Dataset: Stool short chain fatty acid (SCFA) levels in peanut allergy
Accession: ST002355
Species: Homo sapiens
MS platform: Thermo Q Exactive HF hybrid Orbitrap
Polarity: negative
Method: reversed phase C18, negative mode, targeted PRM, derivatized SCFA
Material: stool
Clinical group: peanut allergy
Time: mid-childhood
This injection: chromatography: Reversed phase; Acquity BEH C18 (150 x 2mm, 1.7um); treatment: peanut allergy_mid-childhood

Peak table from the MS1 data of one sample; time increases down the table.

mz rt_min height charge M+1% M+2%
201.8017 6.22 7.0e3 - - -
248.8999 6.22 6.4e3 - - -
287.0887 6.22 6.1e3 - - -
332.9223 6.23 5.5e3 - - -
238.9946 6.24 5.9e3 - - -
219.9310 6.24 5.5e3 - - -
161.0448 6.24 5.6e3 - - -
159.8860 6.24 5.5e3 - - -
320.9039 6.24 7.4e3 - - -
199.9359 6.24 5.8e3 - - -
197.9397 6.25 5.5e3 - - -
182.8961 6.25 5.5e3 - - -
293.0451 6.26 9.4e3 - - -
366.1785 6.26 5.5e3 - - -
174.9142 6.26 8.8e3 - - -
309.0845 6.26 5.6e3 - - -
320.0639 6.27 2.4e4 - - -
235.8617 6.27 1.9e4 - - -
381.9333 6.27 6.6e3 - - -
295.0415 6.27 5.5e3 - - -
325.0558 6.27 1.3e4 - - -
357.9544 6.27 6.8e3 - - -
322.1523 6.28 1.3e4 - - -
260.0046 6.28 6.3e3 - - -
236.7588 6.28 5.5e3 - - -
259.9097 6.28 5.2e3 - - -
296.0890 6.30 7.8e3 - - -
169.0498 6.30 5.4e3 - - -
347.1372 6.30 7.6e3 - - -
287.0789 6.30 2.3e4 - - -
320.1182 6.30 8.2e3 - - -
291.1102 6.30 8.0e3 - - -
347.1503 6.30 7.4e3 - - -
344.1103 6.30 6.8e3 - - -
307.0026 6.31 5.2e3 - - -
181.9169 6.32 5.5e3 - - -
186.9138 6.32 5.8e3 - - -
186.9819 6.32 5.2e3 - - -
362.1839 6.33 8.3e3 - - -
433.8717 6.33 7.8e3 - - -
171.0193 6.33 5.6e3 - - -
256.9552 6.33 5.4e3 - - -
163.0393 6.33 5.8e3 - - -
250.0471 6.34 1.1e4 - - -
208.9606 6.34 5.8e3 - - -
263.1502 6.34 1.4e4 - - -
279.1101 6.34 1.1e4 - - -
229.9372 6.34 7.0e3 - - -
321.9428 6.34 5.6e3 - - -
166.9260 6.36 9.6e3 - - -
337.1158 6.36 7.2e3 - - -
240.9028 6.36 6.1e3 - - -
229.9009 6.36 5.7e3 - - -
235.9903 6.37 2.0e4 - - -
207.9841 6.37 9.0e3 - - -
231.8712 6.37 5.7e3 - - -
266.0785 6.37 7.1e3 - - -
221.0240 6.37 5.9e3 - - -
308.0891 6.38 5.2e3 - - -
211.9922 6.38 5.2e3 - - -
247.1380 6.39 9.2e3 - - -
174.9970 6.39 8.1e3 - - -
187.8938 6.39 5.8e3 - - -
399.0101 6.39 5.5e3 - - -
319.8879 6.39 5.2e3 - - -
411.8552 6.40 5.4e3 - - -
235.0200 6.40 5.3e3 - - -
191.9305 6.41 5.4e3 - - -
191.1445 6.42 1.8e4 - - -
182.8961 6.42 5.8e3 - - -
252.0263 6.42 5.4e3 - - -
243.0093 6.42 5.2e3 - - -
377.8442 6.43 5.1e3 - - -
210.9833 6.44 5.6e3 - - -
287.0328 6.44 5.4e3 - - -
174.9971 6.44 9.9e3 - - -
225.0618 6.44 5.8e3 - - -
235.8616 6.44 1.9e4 - - -
175.8866 6.44 5.3e3 - - -
240.9108 6.45 8.2e3 - - -
223.8479 6.45 6.4e3 - - -
160.9146 6.45 5.3e3 - - -
190.9468 6.46 6.6e3 - - -
361.0926 6.46 7.8e3 - - -
246.9364 6.46 5.4e3 - - -
325.1156 6.47 1.2e4 - - -
371.1212 6.47 9.3e3 - - -
327.0585 6.47 1.4e4 - - -
362.9513 6.47 9.7e3 - - -
300.0395 6.47 7.4e3 - - -
360.9537 6.48 1.4e4 - - -
332.0504 6.48 7.3e3 - - -
180.9229 6.49 2.3e4 - - -
202.9969 6.49 6.1e3 - - -
369.9060 6.49 5.5e3 - - -
386.1476 6.49 5.4e3 - - -
269.8452 6.49 5.4e3 - - -
248.9992 6.50 5.9e3 - - -
164.8968 6.50 6.8e3 - - -
288.9007 6.50 5.4e3 - - -
315.0277 6.51 5.6e3 - - -
252.0991 6.51 6.4e3 - - -
235.0200 6.51 6.0e3 - - -
207.9842 6.52 8.2e3 - - -
235.9905 6.52 1.9e4 - - -
219.0448 6.52 5.4e3 - - -
298.1046 6.53 8.6e3 - - -
206.0568 6.54 1.8e4 - - -
291.1102 6.54 8.5e3 - - -
344.1102 6.54 5.8e3 - - -
277.0944 6.54 5.4e3 - - -
287.0887 6.54 5.9e3 - - -
195.9066 6.54 5.7e3 - - -
157.0862 6.54 7.2e3 - - -
399.0102 6.54 5.4e3 - - -
290.9912 6.55 5.3e3 - - -
256.9552 6.56 5.3e3 - - -
379.8213 6.56 6.4e3 - - -
336.0412 6.56 6.1e3 - - -
411.8552 6.56 5.4e3 - - -
250.0834 6.57 7.6e3 - - -
235.8615 6.57 1.8e4 - - -
409.1370 6.57 1.8e4 1 21 -
243.0094 6.57 6.4e3 - - -
230.8999 6.58 5.4e3 - - -
195.0246 6.58 5.9e3 - - -
332.9223 6.58 5.4e3 - - -
174.9970 6.59 8.1e3 - - -
301.0793 6.59 7.5e3 - - -
274.0603 6.59 6.9e3 - - -
393.8499 6.59 5.2e3 - - -
156.9245 6.60 6.1e3 - - -
217.0127 6.60 5.7e3 - - -
306.0710 6.60 5.4e3 - - -
236.7588 6.60 5.3e3 - - -
334.9744 6.61 5.4e3 - - -
276.0628 6.61 6.9e3 - - -
168.9231 6.62 5.2e3 - - -
155.0117 6.62 5.6e3 - - -
166.9426 6.62 5.6e3 - - -
299.1152 6.63 1.3e4 - - -
199.0020 6.63 5.7e3 - - -
299.9347 6.63 1.0e4 - - -
309.9636 6.64 2.1e4 - - -
201.0175 6.64 5.7e3 - - -
235.9904 6.65 1.7e4 - - -
289.9060 6.65 7.4e3 - - -
211.0460 6.65 1.6e4 - - -
432.2369 6.65 7.4e3 - - -
207.9841 6.66 7.8e3 - - -
329.1106 6.66 7.2e3 - - -
163.0393 6.66 5.6e3 - - -
242.8873 6.66 5.2e3 - - -
302.0916 6.66 9.5e3 - - -
321.9118 6.66 5.2e3 - - -
196.9465 6.67 1.2e4 - - -
315.0277 6.68 6.0e3 - - -
280.0577 6.69 1.0e4 - - -
333.0184 6.69 5.9e3 - - -
283.9544 6.69 5.6e3 - - -
264.8596 6.69 5.5e3 - - -
315.8335 6.70 9.2e3 - - -
311.8522 6.70 6.9e3 - - -
359.8715 6.70 5.9e3 - - -
170.8701 6.70 5.2e3 - - -
331.0900 6.71 2.1e4 - - -
382.0874 6.71 1.2e4 - - -
386.0304 6.71 6.8e3 - - -
178.0616 6.72 2.3e4 - - -
238.0469 6.72 1.7e4 - - -
160.9147 6.72 5.7e3 - - -
296.8905 6.72 7.9e3 - - -
235.8617 6.73 1.9e4 - - -
208.9606 6.73 5.3e3 - - -
249.0322 6.73 9.3e3 - - -
181.9169 6.73 5.7e3 - - -
315.0278 6.74 5.7e3 - - -
171.0193 6.74 5.2e3 - - -
154.0137 6.74 2.3e4 - - -
292.1307 6.75 1.9e4 - - -
181.0087 6.75 9.9e3 - - -
195.9242 6.75 5.9e3 - - -
265.0308 6.75 5.4e3 - - -
202.9180 6.76 5.5e3 - - -
321.9119 6.76 6.3e3 - - -
191.9311 6.76 5.9e3 - - -
327.8596 6.77 6.4e3 - - -
167.0706 6.77 6.3e3 - - -
359.8716 6.77 5.6e3 - - -
231.8713 6.78 5.2e3 - - -
487.1704 6.79 5.7e3 - - -
235.9909 6.80 1.8e4 - - -
360.1398 6.80 6.7e3 - - -
265.0108 6.80 5.6e3 - - -
174.8285 6.80 5.3e3 - - -
235.8596 6.80 1.0e4 - - -
236.0018 6.81 7.0e3 - - -
174.9982 6.81 6.3e3 - - -
236.0868 6.81 1.1e4 - - -
282.0926 6.81 9.3e3 - - -
372.9028 6.81 5.5e3 - - -
357.1210 6.82 6.5e3 - - -
165.0298 6.82 1.2e4 - - -
252.0627 6.82 1.2e4 - - -
233.0039 6.82 8.2e3 - - -
302.9912 6.82 7.2e3 - - -
181.9467 6.82 5.6e3 - - -
356.1370 6.82 5.4e3 - - -
219.0449 6.82 5.4e3 - - -
279.1101 6.83 7.0e3 - - -
345.8646 6.83 6.3e3 - - -
174.9148 6.84 8.0e3 - - -
317.8306 6.84 7.3e3 - - -
159.8860 6.84 5.7e3 - - -
257.1397 6.85 1.6e4 - - -
287.0162 6.85 6.2e3 - - -
252.9942 6.85 5.7e3 - - -
175.0181 6.85 7.5e3 - - -
351.0089 6.85 5.5e3 - - -
191.9307 6.85 5.3e3 - - -
237.9247 6.85 1.2e4 - - -
367.0038 6.85 8.0e3 - - -
266.9901 6.85 7.0e3 - - -
273.9236 6.85 6.8e3 - - -
245.9888 6.85 5.4e3 - - -
193.0502 6.86 1.1e4 - - -
318.8752 6.86 6.5e3 - - -
399.0102 6.86 6.2e3 - - -
168.9803 6.86 5.9e3 - - -
236.7588 6.86 1.2e4 - - -
152.9961 6.86 6.1e3 - - -
367.1879 6.87 1.1e4 - - -
159.0654 6.87 8.0e3 - - -
257.0255 6.87 1.4e4 - - -
304.9144 6.88 1.5e4 - - -
238.9946 6.88 1.4e4 - - -
483.1323 6.88 1.2e4 - - -
488.8292 6.88 8.7e3 - - -
199.0020 6.88 8.3e3 - - -
166.9426 6.88 8.0e3 - - -
207.0085 6.88 1.2e4 - - -
301.1205 6.89 2.2e4 - - -
321.0318 6.89 1.7e4 - - -
271.0213 6.89 1.6e4 - - -
159.9811 6.89 1.5e4 - - -
285.0006 6.89 1.5e4 - - -
281.0256 6.89 1.4e4 - - -
218.9883 6.89 1.2e4 - - -
198.9223 6.89 1.2e4 - - -
174.9973 6.89 1.2e4 - - -
166.9260 6.89 1.1e4 - - -
187.0382 6.89 1.0e4 - - -
235.9906 6.89 2.1e4 - - -
169.0913 6.89 1.8e4 - - -
277.0969 6.89 1.8e4 - - -
252.0750 6.89 1.7e4 - - -
190.9468 6.89 1.4e4 - - -
461.1770 6.89 1.4e4 - - -
265.9509 6.89 1.4e4 - - -
175.0181 6.89 1.0e4 - - -
305.0008 6.90 2.3e4 - - -
426.2102 6.90 1.8e4 - - -
415.9857 6.90 1.6e4 - - -
254.9898 6.90 1.5e4 - - -
274.9963 6.90 1.5e4 - - -
388.0116 6.90 1.5e4 - - -
228.9084 6.90 1.4e4 - - -
446.9064 6.90 1.4e4 - - -
296.8906 6.90 1.3e4 - - -
283.0213 6.90 1.3e4 - - -
306.9971 6.90 1.2e4 - - -
180.9909 6.90 1.0e4 - - -
160.9820 6.90 8.7e3 - - -
153.0520 6.91 2.4e4 - - -
224.9990 6.91 2.2e4 - - -
258.1035 6.91 1.9e4 - - -
322.0221 6.91 1.7e4 - - -
239.0146 6.91 1.5e4 - - -
308.9889 6.91 1.1e4 - - -
293.0306 6.91 1.1e4 - - -
319.0025 6.91 1.0e4 - - -
168.9049 6.91 6.2e3 - - -
240.9287 6.91 2.2e4 - - -
187.9413 6.91 9.4e3 - - -
236.9992 6.91 1.7e4 - - -
180.8123 6.91 1.6e4 - - -
259.9339 6.91 1.2e4 - - -
162.9980 6.91 1.1e4 - - -
155.9306 6.91 7.5e3 - - -
282.0953 6.92 1.4e4 - - -
164.9282 6.92 1.4e4 - - -
193.0502 6.92 1.2e4 - - -
151.0392 6.92 9.8e3 - - -
458.1616 6.92 2.2e4 - - -
422.1849 6.92 1.7e4 - - -
219.0084 6.92 1.6e4 - - -
173.0224 6.92 1.6e4 - - -
226.9006 6.92 1.3e4 - - -
331.0226 6.92 1.2e4 - - -
292.9091 6.92 9.8e3 - - -
288.9368 6.92 9.8e3 - - -
295.0284 6.92 9.6e3 - - -
383.0165 6.92 8.5e3 - - -
322.0659 6.93 1.9e4 - - -
250.9950 6.93 1.9e4 - - -
352.9957 6.93 1.6e4 - - -
189.8885 6.93 1.4e4 - - -
184.8948 6.93 9.6e3 - - -
276.0604 6.93 1.5e4 - - -
188.9326 6.93 1.1e4 - - -
161.9129 6.93 9.4e3 - - -
157.0862 6.93 7.6e3 - - -
307.9695 6.93 7.3e3 - - -
211.0916 6.94 1.8e4 - - -
477.0966 6.94 1.6e4 - - -
203.8441 6.94 1.2e4 - - -
334.9351 6.94 8.1e3 - - -
152.0456 6.94 7.5e3 - - -
308.9590 6.94 1.3e4 - - -
236.7588 6.94 1.1e4 - - -
191.0193 6.94 1.0e4 - - -
305.9670 6.94 1.0e4 - - -
332.9379 6.94 1.0e4 - - -
266.9900 6.94 8.2e3 - - -
314.8743 6.94 8.1e3 - - -
351.0088 6.94 6.8e3 - - -
194.0566 6.94 6.4e3 - - -
313.0322 6.94 5.7e3 - - -
174.9257 6.95 1.4e4 - - -
150.9460 6.95 1.1e4 - - -
189.8702 6.95 9.3e3 - - -
231.1237 6.95 9.3e3 - - -
306.0500 6.95 8.8e3 - - -
307.8563 6.95 6.6e3 - - -
420.9834 6.95 1.4e4 - - -
218.3209 6.95 1.0e4 - - -
326.0089 6.95 9.6e3 - - -
157.0498 6.95 7.7e3 - - -
230.8998 6.95 7.4e3 - - -
229.9371 6.95 6.9e3 - - -
189.9206 6.95 1.3e4 - - -
218.9881 6.95 1.0e4 - - -
352.8724 6.95 9.8e3 - - -
429.8601 6.95 8.5e3 - - -
216.0129 6.95 8.5e3 - - -
177.8441 6.95 6.7e3 - - -
178.9931 6.96 1.8e4 - - -
362.8760 6.96 1.7e4 - - -
251.8222 6.96 1.0e4 - - -
291.8653 6.96 8.1e3 - - -
179.0344 6.96 5.2e3 - - -
254.9171 6.96 9.0e3 - - -
442.8945 6.96 8.7e3 - - -
235.0035 6.96 8.6e3 - - -
182.9767 6.96 7.8e3 - - -
218.9632 6.96 6.7e3 - - -
264.9095 6.96 6.0e3 - - -
237.8975 6.96 5.9e3 - - -
291.8839 6.97 7.6e3 - - -
298.9961 6.97 7.6e3 - - -
201.9320 6.97 9.8e3 - - -
309.8798 6.97 8.4e3 - - -
233.0033 6.97 7.6e3 - - -
213.8729 6.97 7.4e3 - - -
321.9040 6.97 6.7e3 - - -
179.8412 6.97 6.5e3 - - -
159.0655 6.97 6.1e3 - - -
153.0160 6.97 5.8e3 - - -
311.8337 6.98 1.1e4 - - -
193.9262 6.98 1.1e4 - - -
171.0656 6.98 9.9e3 - - -
211.8305 6.98 6.7e3 - - -
236.8778 6.98 6.1e3 - - -
256.9552 6.98 5.9e3 - - -
196.8944 6.98 6.7e3 - - -
413.2008 6.99 5.9e3 - - -
325.9014 6.99 1.1e4 - - -
488.8292 6.99 6.7e3 - - -
195.0019 6.99 6.6e3 - - -
373.0110 6.99 5.7e3 - - -
187.8730 7.00 1.4e4 - - -
195.0246 7.00 8.6e3 - - -
154.0137 7.00 6.6e3 - - -
177.8649 7.00 6.0e3 - - -
155.0117 7.00 5.6e3 - - -
217.0127 7.00 5.3e3 - - -
289.9371 7.00 6.7e3 - - -
159.1019 7.00 6.3e3 - - -
218.9822 7.00 6.0e3 - - -
355.8623 7.00 5.8e3 - - -
242.8747 7.00 5.7e3 - - -
213.0555 7.01 2.2e4 - - -
354.1502 7.01 1.1e4 - - -
174.9963 7.01 8.7e3 - - -
233.0039 7.01 8.0e3 - - -
384.0819 7.01 6.4e3 - - -
164.0346 7.01 6.0e3 - - -
202.9180 7.01 5.9e3 - - -
231.0086 7.01 5.6e3 - - -
235.8641 7.01 5.2e3 - - -
